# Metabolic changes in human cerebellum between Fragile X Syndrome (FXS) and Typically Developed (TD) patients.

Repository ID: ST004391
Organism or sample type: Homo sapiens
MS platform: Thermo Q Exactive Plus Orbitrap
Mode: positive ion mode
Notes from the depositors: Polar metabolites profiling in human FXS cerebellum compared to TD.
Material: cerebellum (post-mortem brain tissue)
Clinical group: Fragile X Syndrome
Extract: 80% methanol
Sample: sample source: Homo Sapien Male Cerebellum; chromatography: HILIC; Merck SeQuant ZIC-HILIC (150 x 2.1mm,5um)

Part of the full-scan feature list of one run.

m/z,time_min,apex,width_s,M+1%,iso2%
229.235,7.64,1.6e4,13,-,-
140.082,7.66,3.3e4,108,-,-
132.150,7.66,2.1e4,9,-,-
256.916,7.69,4.3e4,16,-,-
114.980,7.69,3.6e4,16,-,-
156.102,7.69,3.3e4,61,-,-
314.084,7.69,2.1e4,6,-,-
156.042,7.69,1.9e4,18,-,-
144.927,7.71,8.5e4,16,-,-
156.007,7.71,3.1e4,66,-,-
184.889,7.71,2.9e4,13,-,-
103.087,7.71,2.9e4,53,-,-
351.158,7.71,2.6e4,7,-,-
200.128,7.71,2.5e4,51,-,-
173.092,7.71,2.2e4,12,-,-
120.102,7.71,2.2e4,15,-,-
120.089,7.71,2.0e4,15,-,-
143.040,7.71,1.8e4,19,-,-
128.954,7.73,1.5e5,19,-,-
191.103,7.73,1.4e5,10,-,-
201.976,7.73,3.5e4,16,-,-
154.913,7.73,3.4e4,13,-,-
248.931,7.73,3.4e4,16,-,-
124.041,7.73,3.4e4,19,-,-
128.071,7.73,2.6e4,35,-,-
142.134,7.76,5.6e4,28,-,-
222.962,7.76,5.2e4,18,-,-
233.113,7.76,4.8e4,12,-,-
311.090,7.76,3.6e4,7,-,-
160.901,7.76,2.7e4,13,-,-
160.181,7.76,2.4e4,63,-,-
87.045,7.76,2.2e4,12,-,-
151.087,7.76,2.2e4,18,-,-
173.165,7.76,2.0e4,20,-,-
287.080,7.76,1.7e4,15,-,-
274.092,7.78,1.1e5,15,-,-
332.095,7.78,8.8e4,12,-,-
260.172,7.78,8.1e4,12,-,-
292.103,7.78,5.8e4,12,-,-
74.099,7.78,5.0e4,26,-,-
